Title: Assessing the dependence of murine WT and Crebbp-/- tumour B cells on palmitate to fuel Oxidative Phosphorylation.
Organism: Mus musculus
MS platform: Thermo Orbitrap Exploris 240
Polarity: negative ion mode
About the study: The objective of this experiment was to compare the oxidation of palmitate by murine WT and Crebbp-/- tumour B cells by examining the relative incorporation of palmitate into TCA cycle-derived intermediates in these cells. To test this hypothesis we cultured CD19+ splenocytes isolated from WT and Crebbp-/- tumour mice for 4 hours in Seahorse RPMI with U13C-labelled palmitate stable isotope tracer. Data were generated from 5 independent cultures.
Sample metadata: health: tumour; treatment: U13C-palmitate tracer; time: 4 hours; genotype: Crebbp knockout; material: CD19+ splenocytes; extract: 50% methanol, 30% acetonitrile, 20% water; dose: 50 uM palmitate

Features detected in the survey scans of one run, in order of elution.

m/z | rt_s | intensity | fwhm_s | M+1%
170.997 | 606 | 7.2e5 | 17 | -
271.057 | 606 | 1.1e5 | 8 | -
136.962 | 606 | 8.4e4 | 157 | -
403.014 | 606 | 5.5e4 | 13 | -
74.025 | 607 | 1.6e5 | 316 | -
238.910 | 607 | 1.3e5 | 99 | -
96.972 | 607 | 4.4e4 | 9 | -
152.927 | 608 | 1.0e5 | 231 | -
236.023 | 609 | 8.0e4 | 7 | -
118.952 | 610 | 1.4e5 | 183 | -
428.016 | 610 | 1.3e5 | 112 | -
232.893 | 610 | 1.1e5 | 105 | -
216.916 | 610 | 1.0e5 | 121 | -
116.928 | 611 | 3.3e5 | 4 | -
744.084 | 611 | 8.5e4 | 8 | -
180.981 | 611 | 5.4e4 | 45 | -
254.875 | 612 | 8.1e4 | 135 | -
276.895 | 612 | 6.0e4 | 101 | -
371.538 | 612 | 5.0e4 | 8 | -
272.883 | 613 | 5.3e5 | 5 | -
195.906 | 613 | 4.1e5 | 5 | -
588.075 | 613 | 2.0e5 | 8 | 21
192.911 | 613 | 1.5e5 | 8 | -
275.872 | 613 | 1.2e5 | 6 | -
198.893 | 613 | 5.1e4 | 9 | -
348.912 | 613 | 3.9e4 | 14 | -
611.145 | 613 | 1.3e5 | 7 | 23
228.921 | 613 | 8.2e4 | 11 | -
186.965 | 613 | 5.3e4 | 9 | -
88.988 | 614 | 3.3e5 | 9 | -
200.986 | 614 | 8.7e4 | 54 | -
252.924 | 615 | 2.4e5 | 27 | -
234.914 | 615 | 1.8e5 | 27 | -
209.030 | 615 | 1.8e5 | 41 | -
312.891 | 615 | 1.0e5 | 13 | -
330.902 | 615 | 9.9e4 | 25 | -
174.947 | 616 | 5.8e5 | 53 | -
324.919 | 616 | 4.0e4 | 6 | -
138.971 | 617 | 4.3e5 | 8 | -
166.975 | 617 | 2.9e5 | 7 | 10
244.952 | 617 | 1.2e5 | 6 | -
226.942 | 617 | 4.4e4 | 7 | -
73.030 | 619 | 4.5e5 | 95 | -
264.942 | 619 | 3.5e5 | 7 | -
176.927 | 619 | 6.4e4 | 8 | -
350.900 | 619 | 4.3e4 | 48 | -
195.906 | 620 | 6.6e5 | 6 | -
196.885 | 620 | 6.0e5 | 4 | -
197.895 | 620 | 2.9e5 | 6 | -
117.929 | 620 | 2.6e5 | 4 | -
350.860 | 620 | 2.0e5 | 11 | -
178.884 | 620 | 1.8e5 | 6 | -
273.883 | 620 | 1.8e5 | 6 | -
428.838 | 620 | 6.4e4 | 12 | -
247.057 | 620 | 4.7e4 | 9 | -
525.983 | 621 | 5.0e4 | 12 | -
330.861 | 621 | 5.0e4 | 10 | -
412.860 | 621 | 4.5e4 | 8 | -
352.843 | 621 | 3.8e4 | 8 | -
98.956 | 622 | 3.4e5 | 8 | -
254.904 | 622 | 3.3e5 | 8 | -
216.909 | 622 | 3.3e5 | 6 | -
270.925 | 622 | 3.0e5 | 21 | -
308.048 | 622 | 3.0e5 | 9 | 8
196.923 | 622 | 3.0e5 | 5 | -
252.915 | 622 | 2.4e5 | 15 | -
272.914 | 622 | 1.6e5 | 10 | -
314.896 | 622 | 1.3e5 | 9 | -
118.942 | 622 | 7.5e4 | 8 | -
313.004 | 622 | 7.4e4 | 54 | -
232.884 | 622 | 7.0e4 | 8 | -
238.901 | 622 | 7.0e4 | 9 | -
175.937 | 622 | 6.8e4 | 10 | -
428.006 | 622 | 6.7e4 | 11 | -
288.987 | 622 | 5.8e4 | 8 | -
97.960 | 622 | 5.5e4 | 8 | -
195.927 | 622 | 5.5e4 | 6 | -
216.906 | 622 | 4.7e4 | 9 | -
406.015 | 622 | 4.5e4 | 5 | -
176.917 | 622 | 4.0e4 | 4 | -
336.868 | 622 | 4.0e4 | 5 | -
434.843 | 622 | 3.8e4 | 8 | -
216.919 | 623 | 3.1e5 | 9 | -
165.058 | 623 | 8.6e4 | 4 | -
336.878 | 623 | 8.3e4 | 8 | -
196.932 | 623 | 7.3e4 | 6 | -
282.953 | 623 | 6.5e4 | 10 | -
236.893 | 623 | 6.1e4 | 8 | -
406.025 | 623 | 5.7e4 | 8 | -
332.881 | 623 | 5.6e4 | 8 | -
177.022 | 624 | 3.7e5 | 4 | -
348.902 | 624 | 2.3e5 | 35 | 16
330.892 | 624 | 5.8e4 | 22 | -
130.023 | 626 | 3.5e5 | 8 | -
131.026 | 626 | 3.2e5 | 7 | -
132.029 | 626 | 2.2e5 | 7 | -
111.009 | 626 | 1.7e5 | 8 | -
178.026 | 626 | 1.5e5 | 7 | -
165.058 | 626 | 1.1e5 | 5 | -
179.029 | 626 | 6.4e4 | 8 | -
176.019 | 627 | 6.2e5 | 8 | -
174.013 | 627 | 5.8e5 | 7 | -
86.033 | 627 | 1.5e5 | 7 | -
133.033 | 627 | 9.7e4 | 7 | -
87.036 | 627 | 9.3e4 | 7 | -
112.012 | 627 | 8.5e4 | 8 | -
113.016 | 627 | 8.1e4 | 8 | -
170.997 | 630 | 6.3e5 | 13 | -
300.950 | 630 | 3.9e4 | 19 | -
165.058 | 631 | 8.2e4 | 10 | -
149.009 | 631 | 7.5e4 | 75 | -
482.961 | 632 | 6.6e5 | 18 | 25
505.933 | 632 | 5.6e4 | 17 | -
640.140 | 632 | 4.4e4 | 8 | -
274.872 | 633 | 4.7e5 | 11 | -
117.929 | 633 | 1.8e5 | 4 | -
251.962 | 633 | 8.4e4 | 20 | -
504.943 | 633 | 5.5e4 | 21 | -
602.907 | 633 | 5.0e4 | 14 | 48
314.880 | 634 | 1.6e5 | 19 | -
290.968 | 634 | 7.6e4 | 10 | -
602.921 | 634 | 4.6e4 | 16 | -
442.017 | 635 | 5.5e5 | 16 | 12
504.931 | 635 | 1.6e5 | 21 | -
539.994 | 635 | 4.2e4 | 15 | -
189.040 | 635 | 4.2e4 | 10 | -
463.999 | 636 | 4.6e4 | 15 | -
175.947 | 637 | 3.7e4 | 50 | -
117.929 | 638 | 3.0e5 | 4 | -
192.911 | 638 | 2.9e5 | 4 | -
273.883 | 638 | 2.5e5 | 4 | -
350.860 | 638 | 2.3e5 | 4 | -
197.895 | 638 | 1.3e5 | 11 | -
114.934 | 638 | 1.2e5 | 10 | -
178.884 | 638 | 9.4e4 | 9 | -
275.872 | 638 | 7.0e4 | 12 | -
316.890 | 638 | 6.9e4 | 6 | -
154.966 | 639 | 2.3e5 | 10 | -
170.997 | 640 | 7.2e5 | 118 | -
252.924 | 640 | 3.4e5 | 48 | -
604.070 | 640 | 8.4e4 | 8 | 22
234.914 | 641 | 2.6e5 | 49 | -
312.891 | 641 | 1.6e5 | 32 | -
348.912 | 641 | 6.5e4 | 31 | -
175.025 | 641 | 4.7e4 | 9 | -
390.949 | 641 | 4.4e4 | 37 | -
139.007 | 643 | 3.3e5 | 77 | -
117.929 | 645 | 5.2e5 | 4 | -
192.911 | 645 | 3.4e5 | 4 | -
350.860 | 645 | 3.0e5 | 4 | -
273.883 | 645 | 2.7e5 | 4 | -
114.934 | 645 | 2.2e5 | 5 | -
196.903 | 645 | 1.7e5 | 4 | -
114.020 | 645 | 6.9e4 | 41 | -
165.058 | 645 | 6.8e4 | 9 | -
191.020 | 646 | 7.0e5 | 10 | -
193.026 | 647 | 3.7e5 | 8 | -
205.035 | 647 | 8.3e4 | 18 | -
324.914 | 648 | 1.7e5 | 7 | -
328.920 | 648 | 1.6e5 | 8 | -
248.939 | 648 | 1.2e5 | 8 | -
250.942 | 648 | 1.0e5 | 8 | -
260.892 | 648 | 5.7e4 | 107 | -
404.880 | 648 | 3.9e4 | 6 | -
326.916 | 649 | 1.7e5 | 8 | -
246.936 | 649 | 1.0e5 | 8 | -
325.916 | 649 | 8.1e4 | 8 | -
147.030 | 649 | 8.0e4 | 162 | -
247.938 | 649 | 4.5e4 | 8 | -
312.972 | 650 | 6.3e4 | 31 | -
96.971 | 650 | 4.1e4 | 12 | -
294.868 | 650 | 4.2e4 | 103 | -
195.033 | 651 | 2.3e5 | 9 | -
330.902 | 651 | 1.7e5 | 31 | 15
165.019 | 651 | 1.3e5 | 218 | -
215.056 | 653 | 4.6e4 | 188 | -
116.983 | 653 | 4.2e4 | 38 | -
78.959 | 654 | 4.5e5 | 5 | -
194.030 | 654 | 3.9e5 | 8 | -
136.950 | 656 | 6.7e4 | 163 | -
449.998 | 656 | 4.5e4 | 90 | -
481.977 | 658 | 1.0e5 | 31 | -
195.906 | 659 | 5.2e5 | 7 | -
78.959 | 659 | 4.3e5 | 6 | -
117.929 | 659 | 2.5e5 | 4 | -
273.883 | 659 | 1.4e5 | 7 | -
114.934 | 659 | 1.1e5 | 7 | -
297.000 | 660 | 4.2e4 | 23 | -
278.890 | 660 | 4.1e4 | 111 | -
173.009 | 661 | 1.3e5 | 22 | -
175.016 | 661 | 1.0e5 | 18 | -
165.058 | 661 | 8.3e4 | 14 | -
272.883 | 662 | 6.4e5 | 4 | -
350.860 | 662 | 1.3e5 | 12 | -
196.036 | 663 | 1.8e5 | 33 | -
194.030 | 664 | 7.5e5 | 15 | -
195.033 | 664 | 5.3e5 | 33 | -
294.993 | 664 | 5.3e4 | 32 | -
176.019 | 664 | 3.7e4 | 23 | -
112.012 | 665 | 5.2e4 | 49 | -
196.929 | 666 | 6.2e4 | 127 | -
111.009 | 667 | 1.2e5 | 66 | -
158.944 | 667 | 9.9e4 | 130 | -
197.040 | 668 | 6.7e4 | 30 | -
198.954 | 668 | 4.0e4 | 207 | -
240.871 | 669 | 4.3e4 | 15 | -
579.027 | 672 | 1.9e5 | 9 | 32
114.020 | 672 | 5.4e4 | 10 | -
201.077 | 672 | 4.4e4 | 222 | -
165.058 | 674 | 7.8e4 | 14 | -
113.016 | 675 | 5.6e4 | 31 | -
286.014 | 676 | 1.7e5 | 157 | -
307.995 | 676 | 7.2e4 | 112 | -
338.989 | 677 | 5.5e4 | 85 | -
165.058 | 679 | 8.1e4 | 6 | -
114.020 | 682 | 6.1e4 | 10 | -
117.929 | 686 | 3.7e5 | 4 | -
192.911 | 686 | 3.3e5 | 4 | -
273.883 | 686 | 2.0e5 | 4 | -
114.934 | 686 | 1.9e5 | 5 | -
350.860 | 686 | 1.6e5 | 8 | -
196.903 | 686 | 1.2e5 | 4 | -
196.905 | 686 | 8.4e4 | 11 | -
194.030 | 688 | 5.0e5 | 6 | -
521.983 | 688 | 1.5e5 | 37 | -
165.058 | 688 | 7.3e4 | 8 | -
80.965 | 690 | 7.2e5 | 11 | -
114.020 | 691 | 5.5e4 | 12 | -
165.058 | 693 | 6.9e4 | 9 | -
176.942 | 695 | 1.1e5 | 210 | -
172.958 | 696 | 5.1e5 | 40 | -
192.920 | 696 | 1.5e5 | 252 | -
543.953 | 697 | 6.9e4 | 37 | -
272.883 | 698 | 7.7e5 | 4 | -
192.911 | 698 | 2.3e5 | 7 | -
273.883 | 698 | 1.3e5 | 4 | -
196.903 | 698 | 1.2e5 | 4 | -
350.860 | 698 | 1.1e5 | 7 | -
196.910 | 698 | 6.8e4 | 9 | -
80.965 | 700 | 7.1e5 | 13 | -
117.929 | 701 | 3.2e5 | 4 | -
114.934 | 701 | 1.4e5 | 4 | -
118.927 | 701 | 8.1e4 | 6 | -
165.058 | 703 | 7.4e4 | 7 | -
172.958 | 705 | 5.7e5 | 8 | -
226.108 | 706 | 3.9e4 | 239 | -
162.960 | 707 | 4.6e4 | 44 | -
81.046 | 708 | 6.3e5 | 13 | -
73.030 | 708 | 4.2e5 | 84 | -
165.058 | 708 | 8.2e4 | 6 | -
235.954 | 709 | 5.6e4 | 147 | -
80.965 | 712 | 6.8e5 | 8 | -
210.918 | 712 | 4.1e4 | 207 | -
216.934 | 712 | 4.0e4 | 114 | -
272.992 | 713 | 4.4e4 | 13 | -
341.971 | 713 | 3.8e4 | 120 | -
172.958 | 714 | 6.2e5 | 13 | -
580.258 | 717 | 1.5e5 | 306 | -
90.971 | 718 | 4.1e5 | 141 | -
117.929 | 718 | 2.7e5 | 5 | -
114.934 | 718 | 1.3e5 | 4 | -
118.927 | 718 | 7.4e4 | 6 | -
165.058 | 720 | 7.5e4 | 16 | -
162.960 | 720 | 5.1e4 | 27 | -
91.022 | 722 | 5.2e5 | 249 | 3
195.033 | 723 | 1.5e5 | 29 | -
258.891 | 723 | 6.9e4 | 251 | -
80.965 | 726 | 7.0e5 | 10 | -
172.958 | 727 | 7.0e5 | 9 | -
90.971 | 727 | 4.0e5 | 13 | -
165.058 | 728 | 7.1e4 | 7 | 20
196.904 | 729 | 4.0e4 | 6 | -
272.883 | 731 | 5.6e5 | 5 | -
117.929 | 731 | 2.7e5 | 4 | -
192.911 | 731 | 2.0e5 | 6 | -
114.934 | 731 | 1.2e5 | 5 | -
273.883 | 731 | 1.2e5 | 5 | -
196.903 | 731 | 9.7e4 | 5 | -
118.927 | 731 | 6.7e4 | 5 | -
196.910 | 731 | 5.0e4 | 6 | -
196.895 | 731 | 4.8e4 | 7 | -
145.098 | 731 | 4.5e4 | 14 | -
268.071 | 734 | 8.3e4 | 223 | -
80.965 | 739 | 7.0e5 | 10 | -
196.976 | 741 | 6.1e4 | 9 | -
193.026 | 744 | 2.7e5 | 4 | -
239.140 | 744 | 1.8e5 | 327 | -
90.971 | 746 | 4.2e5 | 14 | -
193.026 | 748 | 2.5e5 | 58 | -
96.977 | 748 | 8.0e4 | 329 | -
238.128 | 748 | 4.4e4 | 280 | -
196.910 | 750 | 5.4e4 | 5 | -
81.046 | 752 | 5.8e5 | 69 | -
154.947 | 752 | 1.6e5 | 172 | -
232.925 | 752 | 1.0e5 | 134 | -
195.086 | 753 | 2.4e5 | 13 | -
384.192 | 753 | 1.4e5 | 11 | -
123.946 | 753 | 9.4e4 | 7 | -
173.958 | 753 | 9.2e4 | 162 | -
235.079 | 753 | 9.0e4 | 12 | -
178.060 | 753 | 6.9e4 | 12 | -
213.084 | 753 | 6.6e4 | 13 | -
362.148 | 753 | 5.5e4 | 13 | -
315.045 | 753 | 5.4e4 | 12 | -
295.034 | 753 | 4.9e4 | 13 | -
331.010 | 753 | 4.1e4 | 14 | -
131.083 | 754 | 1.8e5 | 12 | -
293.063 | 754 | 1.2e5 | 13 | -
369.198 | 754 | 5.4e4 | 8 | -
253.077 | 754 | 4.4e4 | 15 | -
335.026 | 754 | 3.8e4 | 12 | -
229.062 | 755 | 1.3e5 | 11 | -
271.081 | 756 | 7.9e4 | 13 | -
174.955 | 756 | 6.6e4 | 133 | -
309.028 | 756 | 3.8e4 | 11 | -
165.058 | 757 | 8.0e4 | 27 | -
343.063 | 757 | 3.9e4 | 15 | -
272.883 | 761 | 3.3e5 | 4 | -
273.883 | 761 | 6.4e4 | 5 | -
165.058 | 763 | 7.5e4 | 5 | -
162.960 | 766 | 5.8e4 | 44 | -
293.176 | 767 | 4.5e4 | 257 | -
581.262 | 771 | 4.0e4 | 275 | -
266.038 | 779 | 5.5e4 | 186 | -
377.142 | 782 | 5.0e4 | 242 | -
162.960 | 784 | 5.1e4 | 7 | -
165.058 | 785 | 7.7e4 | 15 | -
90.971 | 786 | 4.6e5 | 53 | -
195.906 | 787 | 5.9e5 | 4 | -
272.883 | 787 | 4.0e5 | 5 | -
192.911 | 787 | 2.0e5 | 5 | -
273.883 | 787 | 8.3e4 | 4 | -
196.903 | 787 | 5.9e4 | 7 | -
74.994 | 792 | 1.4e5 | 268 | -
165.058 | 795 | 6.9e4 | 7 | -
162.960 | 795 | 5.0e4 | 10 | -
240.022 | 799 | 6.7e4 | 195 | -
172.958 | 804 | 6.6e5 | 23 | -
80.965 | 806 | 6.7e5 | 20 | -
117.929 | 806 | 2.3e5 | 4 | -
272.883 | 806 | 2.1e5 | 4 | -
114.934 | 806 | 1.1e5 | 4 | -
192.911 | 806 | 1.0e5 | 4 | -
162.960 | 807 | 5.6e4 | 13 | -
305.994 | 812 | 7.0e4 | 201 | -
162.960 | 812 | 5.7e4 | 10 | -
96.970 | 814 | 7.3e5 | 12 | -
90.971 | 815 | 4.6e5 | 20 | -
256.891 | 818 | 4.6e4 | 130 | -
406.902 | 820 | 9.6e4 | 111 | -
165.058 | 820 | 7.2e4 | 22 | 20
272.883 | 823 | 1.8e5 | 4 | -
148.962 | 823 | 4.2e4 | 120 | -
96.970 | 825 | 7.3e5 | 21 | -
166.051 | 827 | 3.7e4 | 46 | -
81.046 | 828 | 5.0e5 | 50 | -
166.057 | 828 | 4.2e4 | 10 | -
165.058 | 830 | 6.9e4 | 10 | -
80.965 | 831 | 6.6e5 | 21 | -
91.022 | 831 | 4.8e5 | 21 | -
162.960 | 831 | 5.9e4 | 15 | -
314.886 | 833 | 5.4e4 | 96 | -
195.906 | 834 | 5.3e5 | 4 | -
272.883 | 834 | 3.6e5 | 4 | -
117.929 | 834 | 2.2e5 | 4 | -
192.911 | 834 | 1.5e5 | 4 | -
114.934 | 834 | 9.0e4 | 4 | -
196.903 | 834 | 7.2e4 | 5 | -
162.960 | 838 | 6.5e4 | 4 | -
164.939 | 838 | 4.6e4 | 145 | -
195.906 | 842 | 4.8e5 | 4 | -
117.929 | 842 | 3.6e5 | 4 | -
272.883 | 842 | 2.5e5 | 4 | -
114.934 | 842 | 1.8e5 | 4 | -
192.911 | 842 | 1.5e5 | 4 | -
118.918 | 842 | 6.7e4 | 4 | -
90.971 | 842 | 4.7e5 | 4 | -
165.058 | 845 | 6.4e4 | 7 | -
96.970 | 847 | 6.2e5 | 16 | -
94.993 | 847 | 3.2e5 | 76 | -
188.954 | 847 | 5.5e4 | 130 | -
172.958 | 848 | 5.3e5 | 28 | -
250.948 | 848 | 1.6e5 | 117 | -
328.925 | 848 | 1.3e5 | 118 | -
162.960 | 849 | 7.2e4 | 12 | -
168.961 | 849 | 4.2e4 | 81 | -
165.058 | 851 | 7.4e4 | 12 | -
154.960 | 852 | 4.5e4 | 93 | -
172.970 | 853 | 1.1e5 | 107 | -
195.906 | 855 | 2.6e5 | 4 | -
117.929 | 855 | 1.6e5 | 4 | -
272.883 | 855 | 1.5e5 | 4 | -
114.934 | 855 | 6.5e4 | 6 | -
140.966 | 857 | 6.2e4 | 208 | -
96.970 | 861 | 5.7e5 | 43 | -
165.058 | 863 | 5.8e4 | 4 | -
195.906 | 864 | 2.7e5 | 6 | -
272.883 | 864 | 1.6e5 | 6 | -
192.911 | 864 | 8.4e4 | 6 | -
273.883 | 864 | 4.0e4 | 7 | -
